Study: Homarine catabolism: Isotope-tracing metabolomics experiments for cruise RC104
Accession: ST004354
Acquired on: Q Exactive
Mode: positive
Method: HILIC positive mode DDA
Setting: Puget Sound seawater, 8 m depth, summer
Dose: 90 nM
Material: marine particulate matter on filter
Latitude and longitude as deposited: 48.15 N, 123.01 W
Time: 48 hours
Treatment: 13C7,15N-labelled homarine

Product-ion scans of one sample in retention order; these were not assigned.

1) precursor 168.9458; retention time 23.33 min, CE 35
Ion m/z: 128.9536
height: 999

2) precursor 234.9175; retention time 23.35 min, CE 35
Ion m/z: 128.9536
height: 999

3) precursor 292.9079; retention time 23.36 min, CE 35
Ion m/z: 128.9535 226.9362 292.9077
height: 999 97 225

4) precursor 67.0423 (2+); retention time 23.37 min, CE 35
Ion m/z: 50.9178 51.5525 61.5315 61.7209 62.9756 64.4594 64.6708 67.0423 69.3491 98.3338 100.9479 110.5791 113.2087 118.4462 119.1827 127.5099
height: 532 487 551 467 489 488 478 999 543 502 499 491 540 614 522 550

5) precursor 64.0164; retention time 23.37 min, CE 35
Ion m/z: 54.0228 54.2994 54.5592 58.6066 58.8902 59.1195
height: 848 847 869 922 962 999

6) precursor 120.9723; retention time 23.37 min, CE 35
Ion m/z: 62.9825 67.9960 71.0353 75.0745 83.9936 88.1163 99.9983 120.9726
height: 999 81 103 80 80 94 75 480

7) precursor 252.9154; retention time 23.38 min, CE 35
Ion m/z: 128.9535 226.9363 234.9177
height: 999 183 26

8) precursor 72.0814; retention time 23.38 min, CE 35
Ion m/z: 55.0550 56.0502 57.0581 72.0815
height: 236 11 89 999

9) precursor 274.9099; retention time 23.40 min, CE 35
Ion m/z: 128.9535 234.9176 274.9100
height: 999 54 71

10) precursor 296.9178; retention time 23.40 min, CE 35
Ion m/z: 128.9536 234.9177 252.9283
height: 999 222 38

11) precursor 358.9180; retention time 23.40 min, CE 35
Ion m/z: 128.9535 340.8816
height: 999 26

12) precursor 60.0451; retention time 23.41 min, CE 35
Ion m/z: 60.0451 60.0815
height: 999 8

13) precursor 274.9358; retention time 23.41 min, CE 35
Ion m/z: 128.9535 234.9176
height: 999 55

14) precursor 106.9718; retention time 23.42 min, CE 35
Ion m/z: 75.9851 82.8660 82.9479
height: 863 999 872

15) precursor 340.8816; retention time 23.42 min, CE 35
Ion m/z: 128.9535 234.9176 252.9281 340.8817
height: 999 80 20 115

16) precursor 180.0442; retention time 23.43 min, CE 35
Ion m/z: 56.9655 57.0706 62.9824 87.1241 88.0221 97.9918 116.0021 127.1087 134.0125 152.0231 157.0287 174.9920
height: 69 85 116 43 50 70 299 41 999 220 62 97

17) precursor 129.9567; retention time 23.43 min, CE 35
Ion m/z: 62.9825 63.9591 106.0850 129.9570
height: 161 5 5 999

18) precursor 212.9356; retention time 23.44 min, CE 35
Ion m/z: 88.0762 128.9536 168.9459
height: 27 999 32

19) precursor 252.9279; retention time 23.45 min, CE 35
Ion m/z: 128.9535 226.9363 234.9175
height: 999 152 31

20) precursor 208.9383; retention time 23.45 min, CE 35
Ion m/z: 128.9535
height: 999

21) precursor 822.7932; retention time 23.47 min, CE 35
Ion m/z: 62.9825 128.9536 552.8106 592.8029 605.7922
height: 21 999 161 420 25

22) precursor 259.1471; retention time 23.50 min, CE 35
Ion m/z: 67.0239 69.8861 79.9351 83.9544 93.9872 136.8332 180.2244 219.1833
height: 258 232 249 279 329 254 289 999

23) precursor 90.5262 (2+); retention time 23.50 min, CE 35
Ion m/z: 52.6638 56.9655 58.7381 61.0819 61.2016 65.8565 66.3490 66.6048 67.5106 69.0201 70.0660 72.0814 73.0848 76.5158 79.0184 82.4218 85.5209 87.6394 88.0239 111.2250 165.5905 167.4999
height: 31 331 34 39 36 37 39 35 132 35 64 999 176 119 105 40 88 39 89 38 34 34

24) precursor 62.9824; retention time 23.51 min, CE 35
Ion m/z: 50.3510 51.4083 51.4250 57.5305 62.9825
height: 17 14 14 16 999

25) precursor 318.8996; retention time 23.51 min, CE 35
Ion m/z: 128.9535 234.9176 274.9099
height: 999 58 242

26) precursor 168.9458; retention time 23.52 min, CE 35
Ion m/z: 128.9536
height: 999

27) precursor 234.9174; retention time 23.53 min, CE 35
Ion m/z: 128.9535
height: 999

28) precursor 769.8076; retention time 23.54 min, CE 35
Ion m/z: 62.9825 128.9536 552.8106 561.8080
height: 23 999 187 27

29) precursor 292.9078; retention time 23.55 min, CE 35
Ion m/z: 128.9536 226.9363 292.9080
height: 999 84 235

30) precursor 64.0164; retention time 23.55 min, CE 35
Ion m/z: 50.0910 51.8942 53.4333 58.7362 60.0154 61.6136 62.1518
height: 777 869 987 931 947 930 999

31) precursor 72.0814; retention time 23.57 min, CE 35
Ion m/z: 53.0393 55.0550 56.0502 57.0581 72.0815
height: 7 240 7 88 999

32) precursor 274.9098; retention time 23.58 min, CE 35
Ion m/z: 128.9536 234.9178 274.9101
height: 999 58 75

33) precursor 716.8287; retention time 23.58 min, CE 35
Ion m/z: 62.9825 128.9536 340.8818 358.8922 446.8461 464.8557 486.8387 499.8288 504.8493
height: 27 999 80 22 292 22 687 53 33

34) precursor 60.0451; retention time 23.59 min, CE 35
Ion m/z: 60.0451 60.0815
height: 999 6

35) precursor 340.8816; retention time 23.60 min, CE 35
Ion m/z: 128.9535 234.9176 340.8818
height: 999 86 124

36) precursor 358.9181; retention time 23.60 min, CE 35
Ion m/z: 128.9536 215.1962 340.8819
height: 999 20 45

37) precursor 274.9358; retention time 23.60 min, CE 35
Ion m/z: 128.9536 234.9177
height: 999 53

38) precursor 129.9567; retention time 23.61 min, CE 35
Ion m/z: 62.9825 126.9696 129.9570
height: 174 6 999

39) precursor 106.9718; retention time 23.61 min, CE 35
Ion m/z: 50.9641 57.0088 75.9778 76.0662 77.1018
height: 999 717 991 891 895

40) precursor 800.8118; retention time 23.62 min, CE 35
Ion m/z: 128.9536 552.8102
height: 999 493

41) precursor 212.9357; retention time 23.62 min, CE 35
Ion m/z: 128.9537 156.6288
height: 999 23

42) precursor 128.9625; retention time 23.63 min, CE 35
Ion m/z: 62.9825
height: 999

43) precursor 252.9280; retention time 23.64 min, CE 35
Ion m/z: 128.9536 215.1926 226.9364 234.9177
height: 999 23 98 51

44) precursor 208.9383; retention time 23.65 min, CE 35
Ion m/z: 128.9536
height: 999

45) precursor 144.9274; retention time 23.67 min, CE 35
Ion m/z: 61.9069 97.0764 112.0999 121.9665 144.9274
height: 10 13 16 75 999

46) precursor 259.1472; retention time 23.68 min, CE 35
Ion m/z: 67.0527 69.0474 91.1196 98.0537 128.9535 133.0343 178.8038 194.9096 226.8246
height: 274 247 339 306 999 319 355 308 457

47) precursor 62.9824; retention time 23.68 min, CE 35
Ion m/z: 50.9728 58.4204 59.9642 62.9825
height: 17 18 16 999

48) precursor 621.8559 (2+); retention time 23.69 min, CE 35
Ion m/z: 128.9536 214.3281 413.8599 414.3622 552.8105 658.7751 698.7673
height: 999 83 881 44 34 284 289

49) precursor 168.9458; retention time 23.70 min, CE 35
Ion m/z: 128.9535
height: 999

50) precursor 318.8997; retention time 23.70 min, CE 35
Ion m/z: 128.9536 215.0170 234.9175 274.9100
height: 999 31 55 252

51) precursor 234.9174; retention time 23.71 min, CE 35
Ion m/z: 128.9536
height: 999

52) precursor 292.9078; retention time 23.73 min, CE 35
Ion m/z: 128.9536 226.9364 292.9079
height: 999 88 205

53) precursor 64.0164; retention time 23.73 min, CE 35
Ion m/z: 62.1315
height: 999

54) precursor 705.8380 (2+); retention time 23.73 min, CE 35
Ion m/z: 128.9536 446.8462 466.8425 467.3435 658.7748 764.7388 800.7585 822.7419 870.7032 888.7142
height: 729 138 999 53 66 251 32 149 49 27

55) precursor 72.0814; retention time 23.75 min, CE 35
Ion m/z: 55.0550 56.0502 57.0581 72.0814
height: 252 9 81 999

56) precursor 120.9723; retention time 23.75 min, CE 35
Ion m/z: 62.9824 72.9319 95.9554 120.9722
height: 999 89 91 411

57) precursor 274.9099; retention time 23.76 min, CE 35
Ion m/z: 128.9536 234.9177 274.9100
height: 999 54 71

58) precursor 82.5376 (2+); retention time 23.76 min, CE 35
Ion m/z: 62.0245 71.0298 71.5299 80.0350 82.5377 100.0248 118.0351
height: 31 999 95 260 71 63 43

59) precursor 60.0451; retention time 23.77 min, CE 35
Ion m/z: 60.0451 60.0815
height: 999 5

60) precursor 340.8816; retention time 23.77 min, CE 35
Ion m/z: 128.9536 234.9176 340.8818
height: 999 84 122
